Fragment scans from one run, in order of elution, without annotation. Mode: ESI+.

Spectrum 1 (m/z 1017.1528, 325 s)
strong (>30%): 465.1281 305.0977 292.0775 129.1015 536.1655 408.1068 136.0749 431.1400 104.0518
medium (5-30%): 185.0913 120.0796 256.1288 485.2355 466.1320

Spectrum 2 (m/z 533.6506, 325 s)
strong (>30%): 133.0844 177.1102 144.0754 102.0657 166.0885
medium (5-30%): 221.1388 188.1005 265.1634 190.1168 337.2041 199.1259 481.2562 155.0959 526.2964

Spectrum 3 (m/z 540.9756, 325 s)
strong (>30%): 133.0850 177.1104
medium (5-30%): 144.0748 102.0678 124.0793 146.0915 166.0874 221.1361 437.2336 155.0966 393.2080 210.1135 175.0956 349.1831

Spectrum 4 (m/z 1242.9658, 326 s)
strong (>30%): 465.1285 536.1646 305.0984
medium (5-30%): 408.1070 485.2350 431.1405 466.1299 292.0779 104.0516 467.1242 357.1765 537.1688 256.1280 238.1176

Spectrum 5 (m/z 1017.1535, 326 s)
strong (>30%): 465.1281 292.0775 129.1014 305.0974 136.0749 408.1070 431.1414 104.0522
medium (5-30%): 120.0793 485.2325 536.1657 238.1182 258.0885 216.0977

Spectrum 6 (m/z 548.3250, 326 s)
strong (>30%): 133.0845 177.1100 166.0891 144.0757
medium (5-30%): 124.0811 188.1007 175.0982 221.1364 155.0969 210.1136 102.0659 137.0624 131.0594 479.2475

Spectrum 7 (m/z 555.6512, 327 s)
strong (>30%): 144.0766 177.1106 166.0878 133.0853 221.1385 174.0729 188.1039 233.0664
medium (5-30%): 196.0829 525.2988 349.1824 131.0670 435.2181 232.1318

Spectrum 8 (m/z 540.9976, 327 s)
strong (>30%): 133.0844 177.1116 124.0786 102.0684 221.1366
medium (5-30%): 111.0700 146.0942 393.2057 253.1382 131.0705 261.1289 437.2284 175.0937 349.1811

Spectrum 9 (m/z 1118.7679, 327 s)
strong (>30%): 465.1273 305.0978 408.1067 485.2327 292.0779 431.1413 104.0517
medium (5-30%): 129.1012 536.1641 136.0747 466.1315 238.1178 363.1134 467.2244

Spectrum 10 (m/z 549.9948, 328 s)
strong (>30%): 133.0852 102.0666 177.1109 124.0795
medium (5-30%): 221.1416 155.0991 175.0935 134.0887 146.0930 131.0676 117.0913 144.0768 111.0713 159.1019

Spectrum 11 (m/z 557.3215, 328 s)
strong (>30%): 133.0851 177.1114
medium (5-30%): 124.0785 144.0750 102.0669 168.1063 146.0927 155.0975 166.0898 287.1430 525.2878 188.1021 393.2084 437.2360

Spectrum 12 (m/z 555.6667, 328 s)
strong (>30%): 177.1100 133.0848 144.0746 146.0923 124.0805 155.0980
medium (5-30%): 166.0908 375.1962 331.1760 134.0898 102.0657 481.2518 525.2917 168.1053

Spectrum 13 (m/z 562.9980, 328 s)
strong (>30%): 133.0854 177.1112 188.1025 166.0884 144.0750
medium (5-30%): 221.1377 196.0849 124.0796 232.1294 146.0941 265.1626 349.1820 102.0660 222.1355

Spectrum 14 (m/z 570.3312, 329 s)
strong (>30%): 133.0846 144.0748 177.1114
medium (5-30%): 210.1152 124.0791 166.0881 155.0976 168.1071 102.0661 232.1236 188.1031 146.0938 221.1393 174.0754

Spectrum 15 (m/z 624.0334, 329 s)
strong (>30%): 622.0294
medium (5-30%): 540.0053
weak (<5%): 477.9891 558.0161 393.9701 475.9919 455.9860 415.9711 624.0335

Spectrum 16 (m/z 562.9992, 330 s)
strong (>30%): 133.0855 124.0791 102.0667 177.1105
medium (5-30%): 155.0969 146.0929 254.1448 221.1376 134.0849 131.0710 168.1053 175.0983 111.0730 142.0953

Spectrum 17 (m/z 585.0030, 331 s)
strong (>30%): 177.1104 133.0842 144.0748 221.1366 232.1276 166.0904 569.3042 102.0652
medium (5-30%): 124.0789 558.0113 188.1041 146.0922 210.1166 437.2311

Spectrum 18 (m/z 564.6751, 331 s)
strong (>30%): 133.0839 124.0799 102.0664 177.1126
medium (5-30%): 175.0999 111.0708 159.0982 155.0970 176.1080 134.0899 131.0758 241.0777 177.1647 217.1716

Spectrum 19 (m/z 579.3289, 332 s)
strong (>30%): 133.0851 177.1112 102.0666
medium (5-30%): 124.0792 155.0976 146.0924 131.0689 144.0742 306.9644 175.0918 221.1348 415.2467 168.1065 129.1028

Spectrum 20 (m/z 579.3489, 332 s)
strong (>30%): 133.0848 177.1107 155.0971
medium (5-30%): 124.0798 102.0667 144.0760 146.0928 481.9514 285.1774 89.0597 152.0621 265.1549 183.9837 369.1994

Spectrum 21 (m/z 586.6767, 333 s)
strong (>30%): 133.0843 177.1104 102.0656
medium (5-30%): 144.0765 124.0800 221.1390 558.0176 155.0959 166.0851 146.0907 175.0946 393.2217 178.1149 201.0940

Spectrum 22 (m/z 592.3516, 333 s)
strong (>30%): 133.0845 177.1124 144.0752
medium (5-30%): 221.1367 166.0902 146.0920 188.1009 134.0854 155.0990 243.1179 199.1201 102.0660 210.1173 174.0747

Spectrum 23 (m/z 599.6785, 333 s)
strong (>30%): 133.0848 144.0761 102.0672 166.0909
medium (5-30%): 177.1114 188.0972 221.1387 134.0873 168.1037 155.0994 124.0795 131.0695 146.0935 175.0952

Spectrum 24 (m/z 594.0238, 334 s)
strong (>30%): 133.0842 124.0777 177.1123 102.0666
medium (5-30%): 131.0670 134.0891 146.0932 135.0879 265.1657 372.9134 178.1166 331.2113 129.1004 166.0914

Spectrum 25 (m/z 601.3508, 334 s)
strong (>30%): 133.0854 155.0980 124.0777 146.0930 177.1120
medium (5-30%): 144.0772 102.0650 190.1163 221.1375 393.2047 175.0969 265.1670 131.0703 243.1219

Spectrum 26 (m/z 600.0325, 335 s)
strong (>30%): 133.0847 177.1109 124.0791 146.0929 221.1366 569.3017
medium (5-30%): 102.0703 215.1243 210.1138 132.0731 155.0996 188.0981 166.0947 190.1193

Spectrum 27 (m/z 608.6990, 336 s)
strong (>30%): 133.0847 177.1098 124.0786
medium (5-30%): 146.0923 102.0667 155.0990 221.1366 136.0629 131.0647 232.1227 111.0733 133.1237 152.0596 408.9274

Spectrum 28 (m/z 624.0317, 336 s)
strong (>30%): 622.0289
medium (5-30%): 540.0052
weak (<5%): 477.9879 558.0140 393.9692 475.9915 455.9857 624.0325 415.9701

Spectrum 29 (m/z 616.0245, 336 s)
strong (>30%): 133.0856 177.1127 166.0889 102.0656 146.0927
medium (5-30%): 221.1420 540.0061 371.1497 393.2077 481.2744 134.0864 131.0676 201.1250 168.1055

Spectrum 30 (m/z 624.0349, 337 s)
strong (>30%): 622.0290
medium (5-30%): 540.0050 558.0148 477.9881
weak (<5%): 393.9688 475.9919 455.9863 415.9719

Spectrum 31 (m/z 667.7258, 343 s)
strong (>30%): 622.0264
medium (5-30%): 623.0325 120.0791 558.0125 133.0853 177.1123 169.0989 539.9982 621.8545
weak (<5%): 477.9901 208.9290 311.1856 484.0088 552.8463

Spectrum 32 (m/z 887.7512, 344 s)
strong (>30%): 129.1005 120.0791 216.0981
medium (5-30%): 316.0993 244.0917 104.0485 130.1049 621.3044 332.1347 215.1034 185.0883 136.0727 187.1410 173.1248

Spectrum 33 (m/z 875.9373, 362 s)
strong (>30%): 129.1009 159.0899 120.0801 130.0633 136.0744 288.1319
medium (5-30%): 213.1573 233.0952 235.1101 216.0976 260.1401 244.0936 275.2058 157.0957

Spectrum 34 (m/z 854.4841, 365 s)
strong (>30%): 129.1015 120.0800
medium (5-30%): 155.0824 148.0588 821.3801 820.4112 410.1670 143.1182 127.0851 261.1421 267.1459 364.1259 113.0352 102.0556

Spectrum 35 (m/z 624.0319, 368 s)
strong (>30%): 622.0289
medium (5-30%): 540.0059 477.9886
weak (<5%): 558.0154 475.9934 393.9698 455.9859 413.9760 624.0320 415.9704

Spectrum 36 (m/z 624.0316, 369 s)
strong (>30%): 622.0287
medium (5-30%): 540.0039 477.9884
weak (<5%): 558.0141 475.9930 393.9695 455.9848 413.9749 624.0322 331.9534 415.9698

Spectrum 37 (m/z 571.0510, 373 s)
strong (>30%): 217.1351 110.0698 129.1007 273.1292 172.1148 266.1600
medium (5-30%): 120.0777 203.1064 344.1797 282.1478 245.1689 231.0923 200.1340 297.1569

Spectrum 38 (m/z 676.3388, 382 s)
strong (>30%): 245.0933 188.0701 104.0518 205.0948 129.1030 364.1473 344.1625
medium (5-30%): 120.0776 276.1324 542.2249 316.1681 249.1170 159.0882 172.1063

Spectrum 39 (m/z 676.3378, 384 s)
strong (>30%): 245.0935 188.0695 129.1008 104.0514 344.1628 205.0963
medium (5-30%): 364.1484 217.0824 413.1825 365.1513 203.1197 532.2850 542.2223 120.0793

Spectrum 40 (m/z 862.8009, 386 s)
strong (>30%): 129.1015 120.0785 136.0751 159.0905 130.0638 215.1015
medium (5-30%): 127.0862 283.1488 165.1015 183.1439 185.0901 110.0701 552.8275 216.1003

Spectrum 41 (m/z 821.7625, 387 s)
strong (>30%): 129.1017 120.0790 159.0902 136.0759 183.1488 201.1226 169.0993 215.1365
medium (5-30%): 173.1276 110.0700 187.1113 263.1205 199.1041 221.1306

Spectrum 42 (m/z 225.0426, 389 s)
strong (>30%): 225.0423 209.0116 191.0003 207.0312
medium (5-30%): 208.0320 192.0000 210.0117 211.0083 192.9989 151.0219 180.9760 196.9738 133.0132
weak (<5%): 169.0351

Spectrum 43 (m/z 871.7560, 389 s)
strong (>30%): 129.1014 136.0738 120.0801 159.0911 187.1035 231.1057
medium (5-30%): 215.1374 283.1453 260.1349 160.0984 261.0939 251.1527 284.1555 346.1350

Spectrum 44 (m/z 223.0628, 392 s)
strong (>30%): 191.0010 209.0119 207.0309 192.0009 210.0115
medium (5-30%): 208.0300 196.9761 133.0110 189.0227 149.0215 151.0212 121.0270 211.0074 162.9676

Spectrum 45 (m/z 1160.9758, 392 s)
strong (>30%): 129.1011 228.1697 120.0793 187.1061 233.1648 215.1012
medium (5-30%): 243.1335 261.1600 356.2280 244.0892 326.1316 357.1763 201.1222 136.0734

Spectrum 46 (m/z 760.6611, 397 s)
strong (>30%): 120.0793 129.1004
medium (5-30%): 217.1353 157.1332 716.4501 173.1241 110.0701 183.1447 195.1124 259.1111 130.0655 172.1132 152.1066 187.0712

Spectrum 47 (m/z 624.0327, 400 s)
strong (>30%): 622.0298
medium (5-30%): 540.0057 477.9879
weak (<5%): 558.0154 475.9928 393.9695 455.9872 624.0338

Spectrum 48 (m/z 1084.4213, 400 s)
strong (>30%): 120.0800 129.1014 823.5083 259.1069 716.4415 216.0966 824.0126
medium (5-30%): 889.5317 889.0278 1047.5997 1047.0979 187.0701 716.9436 356.1461

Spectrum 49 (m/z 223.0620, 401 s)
strong (>30%): 149.0228 209.0079 207.0299 190.9979
medium (5-30%): 177.0510 150.0252 159.0506 136.0224 121.0265 189.0275 196.9720 208.0278 99.9660 214.9889

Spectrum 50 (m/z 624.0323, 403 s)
strong (>30%): 622.0294
medium (5-30%): 540.0049
weak (<5%): 477.9883 558.0168 475.9912 393.9699 455.9865

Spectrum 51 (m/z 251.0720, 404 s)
strong (>30%): 149.0213
medium (5-30%): 195.0082 204.0180 121.0267 150.0261 93.9875 186.0056 130.0096 238.9629 193.9944 177.0022 121.0029 153.9942 139.0158

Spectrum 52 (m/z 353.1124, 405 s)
strong (>30%): 195.0111 186.0056 204.0163
medium (5-30%): 177.0004 167.9949 149.0216 130.0079 223.0416 121.0030 209.0263 111.9979 207.0306 139.0137
weak (<5%): 102.9924

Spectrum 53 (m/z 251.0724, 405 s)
strong (>30%): 149.0214
medium (5-30%): 130.0074 195.0101 121.0264 139.0137 178.9762 140.9831 198.9677 196.0504 121.0056 196.9722 186.0061 238.9612 204.0150

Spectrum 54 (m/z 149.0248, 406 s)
strong (>30%): 149.0228 121.0278
medium (5-30%): 93.0318 122.0315
weak (<5%): 111.0436 120.9484 60.8865 94.0367 47.8987 59.0562 114.0222 130.0842 73.9957 123.0318

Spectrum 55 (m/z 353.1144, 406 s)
strong (>30%): 195.0121 186.0067 204.0172
medium (5-30%): 177.0012 167.9961 149.0224 223.0431 130.0091 121.0038 111.9980 209.0274 139.0142 233.0105
weak (<5%): 102.9933

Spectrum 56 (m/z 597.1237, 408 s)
strong (>30%): 299.0588 281.0482
medium (5-30%): 317.0699 269.0330 300.0620 282.0504 393.0458 251.0205 318.0747 233.0105 375.0384
weak (<5%): 149.0215 396.9854 177.0524

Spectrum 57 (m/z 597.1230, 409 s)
strong (>30%): 299.0588 281.0480 317.0697
medium (5-30%): 269.0333 300.0638 393.0472 251.0214 233.0129 282.0500 207.0333 149.0229 225.0437 396.9887 283.0522

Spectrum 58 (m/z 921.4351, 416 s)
strong (>30%): 147.0744 136.0747 159.0894 120.0789 129.1022 245.0924 201.1237 157.1357 130.0474
medium (5-30%): 173.1242 413.1889 344.1613 168.0821 187.0715

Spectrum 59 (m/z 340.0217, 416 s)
strong (>30%): 149.0214 240.2317
medium (5-30%): 186.0059 195.0139 222.9746 139.1137 105.0327 97.0461 209.0267 249.9916 133.9254 225.0054 118.0875 181.9636

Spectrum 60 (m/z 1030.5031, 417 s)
strong (>30%): 159.0911 475.2848 245.0947 120.0797 344.1627 347.2286 104.0519
medium (5-30%): 574.3529 542.2266 130.0646 737.4144 413.1840 246.1802 147.1124

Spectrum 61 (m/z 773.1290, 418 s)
strong (>30%): 129.1015 136.0741 120.0798 159.0919
medium (5-30%): 201.0862 155.0811 245.0886 102.0538 169.0986 185.0899 130.1025 167.0815 244.0862 242.1175

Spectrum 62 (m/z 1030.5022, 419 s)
strong (>30%): 120.0797 136.0741 245.0967 344.1643 667.3344 347.2258 475.2827 129.1017 201.1192 130.0627 147.1115 159.0911 243.1306 542.2253

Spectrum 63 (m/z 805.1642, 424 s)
strong (>30%): 129.1006 159.0902 120.0798 136.0748
medium (5-30%): 110.0701 130.0643 284.1225 185.0927 169.1308 226.1197 201.1209 213.0862 197.1276 229.1195

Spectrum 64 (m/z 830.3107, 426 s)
strong (>30%): 120.0800 129.1013 159.0900 136.0747 213.0864
medium (5-30%): 258.1223 186.0861 130.0629 227.1022 110.0706 240.1330 201.1237 185.1638 186.1217

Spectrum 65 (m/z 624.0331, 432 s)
strong (>30%): 622.0284
medium (5-30%): 540.0048 477.9876
weak (<5%): 558.0142 455.9848 393.9698 624.0319 475.9932

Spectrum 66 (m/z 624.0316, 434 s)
strong (>30%): 622.0289
medium (5-30%): 540.0054
weak (<5%): 477.9890 393.9702 558.0143 475.9917 624.0326 413.9742

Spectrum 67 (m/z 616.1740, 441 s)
strong (>30%): 616.1757
medium (5-30%): 557.1603 558.1658 455.9911 614.1772 539.9950 510.2081 525.7292 269.0349 249.0748 312.9917 136.0710 144.0784 402.1068

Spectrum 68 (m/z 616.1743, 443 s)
strong (>30%): 616.1743 557.1616
medium (5-30%): 558.1616 614.1772 614.2151 559.1855 251.0205 440.9319 495.1407 498.1420 325.0795 539.9969 540.1147 577.2740

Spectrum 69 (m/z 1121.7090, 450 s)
strong (>30%): 120.0798 326.1682 183.1477 136.0746 244.0926 454.2275 315.1264 314.1166 907.4891 794.4030 129.0988 204.1342 157.1343 242.1468

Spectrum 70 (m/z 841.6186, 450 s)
strong (>30%): 120.0793 129.1019 136.0749 183.1490 244.0894 204.1330 159.0911 221.1255 121.0847 525.2621 284.1978 187.1431 187.1079 183.1120

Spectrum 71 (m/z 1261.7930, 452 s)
strong (>30%): 326.1686 204.1313 314.1166 429.1733 120.0783 244.0894 136.0733 908.4896 1020.5731 284.1968 795.4079 478.1950 454.2316 201.0693

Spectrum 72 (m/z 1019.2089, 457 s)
strong (>30%): 120.0796 136.0743 129.1024 130.0637 155.0793 159.0884 227.0626 924.4355 157.1272 184.1536 327.2370 289.0849 390.1446 138.0514

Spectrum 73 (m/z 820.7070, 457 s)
strong (>30%): 136.0739 159.0900 129.1021 120.0801 110.0705 104.0506
medium (5-30%): 185.0949 158.0947 245.1272 284.1143 169.1320 197.1288 249.1447 137.0756

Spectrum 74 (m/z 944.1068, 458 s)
strong (>30%): 120.0795 129.1022 136.0738 102.0543 243.1304 185.0918 159.0902 242.1508 186.1253 388.1468 201.0831 262.1183
medium (5-30%): 338.1273 226.1180

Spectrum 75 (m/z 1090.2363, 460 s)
strong (>30%): 484.2492 120.0797 129.1021 320.0932 415.1633 644.2787 284.0685 302.0792 136.0746 298.2116 433.1769 216.0949 284.1923 121.0822

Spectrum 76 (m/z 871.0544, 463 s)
strong (>30%): 129.1010 136.0755 120.0785 110.0720 213.0819 245.0775 155.0791 314.1770 159.0934 240.1313 245.1262 341.1805 121.0852 772.4138

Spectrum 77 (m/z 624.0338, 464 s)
strong (>30%): 622.0287
medium (5-30%): 540.0042 477.9879
weak (<5%): 558.0158 475.9922 393.9700 455.9861 415.9695 624.0339

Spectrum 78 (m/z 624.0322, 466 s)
strong (>30%): 622.0295
medium (5-30%): 540.0046 477.9885
weak (<5%): 558.0143 475.9925 393.9698 624.0315 455.9865 415.9704 413.9755

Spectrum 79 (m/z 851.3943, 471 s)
strong (>30%): 437.1935 120.0804 438.1958 129.1019
medium (5-30%): 159.0908 136.0751 209.0940 229.1165 243.1293 226.0843 130.1036 353.1118 272.1601 200.1376

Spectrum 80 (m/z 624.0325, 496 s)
strong (>30%): 622.0292
medium (5-30%): 540.0054 558.0147 477.9880
weak (<5%): 393.9685 475.9920 455.9862 415.9704 413.9763 541.0064 624.0330

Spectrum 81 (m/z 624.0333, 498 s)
strong (>30%): 622.0294
medium (5-30%): 540.0042 477.9880
weak (<5%): 558.0145 475.9932 455.9857 393.9696 624.0324 541.0052

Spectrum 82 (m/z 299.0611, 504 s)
strong (>30%): 282.2777 299.0602 265.0177 266.9989 283.0298 267.9961 281.0500 284.0317 225.0410
medium (5-30%): 248.9870 249.9886 207.0320 282.0518 285.0291

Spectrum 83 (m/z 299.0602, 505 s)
strong (>30%): 282.2787 267.0000
medium (5-30%): 299.0602 283.0300 283.2809 281.0482 225.0405 265.0194 268.9976 284.0294 267.9963 189.8630 248.9846 233.9011

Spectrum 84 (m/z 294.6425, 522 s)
strong (>30%): 256.0042 237.9900 115.9631 259.0095 117.9608 196.9304 281.0113 213.9400 158.0260 210.9191 169.9153 214.9376 239.9965 133.0997

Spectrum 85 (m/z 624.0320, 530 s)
strong (>30%): 622.0287
medium (5-30%): 540.0050
weak (<5%): 477.9884 558.0144 475.9914 393.9702 624.0336 455.9867 413.9760

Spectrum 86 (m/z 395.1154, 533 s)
strong (>30%): 395.1172
medium (5-30%): 145.0223 166.9988 302.0675 204.0759 378.1172 155.0102 132.9953 136.0570 166.1368 373.1743 121.1001 159.9717 210.9665

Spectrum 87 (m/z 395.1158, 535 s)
strong (>30%): 395.1151
medium (5-30%): 327.1887 131.0016 298.7674 189.8589 213.0409 277.0488 184.0482 175.1515 253.9734 310.2079 211.9016 167.1427 321.8866

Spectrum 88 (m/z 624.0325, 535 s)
strong (>30%): 622.0291
medium (5-30%): 540.0053 477.9871
weak (<5%): 558.0158 475.9926 393.9691 455.9865 624.0313 413.9748

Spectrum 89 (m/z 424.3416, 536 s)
strong (>30%): 424.3394
medium (5-30%): 144.1014 161.1282 263.2315 184.0768 145.1039 229.0676 209.0294 287.9532 333.2365 422.4957 399.3013 141.9673 109.1006

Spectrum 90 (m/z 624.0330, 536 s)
strong (>30%): 622.0289
medium (5-30%): 540.0058
weak (<5%): 477.9878 558.0156 475.9911 624.0332 393.9695 415.9704 413.9740 331.9539

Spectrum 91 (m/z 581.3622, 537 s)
strong (>30%): 581.3665
medium (5-30%): 155.0103 184.0780 573.2211 254.9977 365.8496 488.0710 324.0872 409.1002 190.9259 297.8457 327.0210 382.0778 487.2107

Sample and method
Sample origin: Homo sapiens
MS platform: maXis
Preparation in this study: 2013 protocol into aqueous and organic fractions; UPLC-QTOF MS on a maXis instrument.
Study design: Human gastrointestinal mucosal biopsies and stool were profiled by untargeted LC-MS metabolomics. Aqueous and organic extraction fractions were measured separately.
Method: aqueous extract, maXis
Material: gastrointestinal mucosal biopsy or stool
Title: Human dataset
Tags: Human, Gastrointestinal tract
Accession: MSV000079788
